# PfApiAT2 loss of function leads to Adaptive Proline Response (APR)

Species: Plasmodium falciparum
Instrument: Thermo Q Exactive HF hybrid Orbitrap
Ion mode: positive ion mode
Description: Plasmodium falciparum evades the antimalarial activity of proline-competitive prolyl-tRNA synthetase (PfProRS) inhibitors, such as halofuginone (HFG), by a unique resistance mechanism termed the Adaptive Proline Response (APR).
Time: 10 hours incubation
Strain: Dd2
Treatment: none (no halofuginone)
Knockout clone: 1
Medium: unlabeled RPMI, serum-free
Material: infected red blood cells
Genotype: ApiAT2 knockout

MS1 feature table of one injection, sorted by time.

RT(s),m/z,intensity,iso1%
350,131.162,1.5e6,-
350,330.300,7.4e5,22
350,284.347,4.3e5,-
350,372.243,2.8e5,-
350,229.272,2.6e5,-
351,286.337,1.4e6,-
351,326.377,6.2e5,31
351,636.422,6.3e5,35
351,272.294,3.6e5,-
351,358.227,2.5e5,26
351,71.081,2.0e5,-
352,634.407,3.5e5,-
352,403.425,2.4e5,-
352,593.441,4.8e5,66
352,290.296,2.0e5,-
353,330.336,1.2e6,20
353,152.056,6.9e5,-
353,312.362,5.9e5,21
353,103.956,5.2e5,-
353,298.346,4.4e5,21
353,250.987,3.6e5,-
353,104.107,2.7e5,-
353,651.145,2.2e5,-
354,214.080,3.0e5,-
354,430.388,1.5e6,26
354,402.393,4.1e5,-
355,121.966,1.2e6,-
355,103.956,1.1e6,-
355,105.954,4.9e5,-
355,353.935,4.0e5,-
355,412.984,3.9e5,-
355,186.206,3.8e5,-
355,233.914,2.8e5,-
355,235.913,2.4e5,-
355,214.081,2.4e5,-
355,608.391,9.2e5,35
355,186.209,7.8e5,-
355,212.118,7.1e5,-
355,388.253,6.8e5,-
355,123.964,5.7e5,-
355,186.235,5.6e5,-
355,86.095,3.6e5,-
355,355.933,2.0e5,-
355,100.076,2.8e5,-
356,393.209,2.7e5,-
356,137.046,1.5e6,-
356,104.107,6.5e5,-
356,118.086,4.2e5,-
356,102.091,2.0e5,-
356,187.218,1.1e6,-
356,402.357,9.8e5,31
356,621.415,7.3e5,-
356,86.096,5.6e5,-
356,624.385,4.9e5,-
356,186.512,3.2e5,-
356,185.934,3.1e5,-
356,123.081,3.0e5,-
356,579.425,2.8e5,-
356,128.143,2.4e5,-
356,200.972,2.0e5,-
357,435.443,3.7e5,-
357,125.986,2.0e5,-
358,74.096,1.7e6,-
358,137.046,1.2e6,-
358,146.081,2.9e5,-
358,231.170,2.4e5,-
358,338.341,2.1e5,-
358,87.055,4.6e5,-
359,172.956,3.7e5,-
359,288.253,2.4e5,-
359,651.144,5.9e5,-
359,558.318,6.3e5,-
359,284.318,3.1e5,-
359,278.247,3.1e5,-
359,141.958,1.5e6,-
359,259.282,1.0e6,-
359,159.969,5.0e5,-
359,615.453,4.3e5,84
359,284.347,4.0e5,-
359,367.237,3.9e5,29
359,223.988,3.8e5,-
359,107.070,2.7e5,-
359,186.981,2.7e5,-
359,746.567,2.5e5,45
359,554.286,2.0e5,-
360,186.214,1.2e6,-
360,217.154,4.7e5,-
360,617.178,4.7e5,-
360,556.303,4.0e5,42
360,245.096,2.7e5,-
360,188.221,2.0e5,-
360,266.074,1.2e6,10
360,187.218,6.3e5,-
360,622.417,2.2e5,-
360,509.159,2.1e5,-
360,303.140,1.5e6,10
360,487.177,2.4e5,-
361,530.287,1.7e6,34
361,256.299,7.5e5,19
361,200.201,6.4e5,-
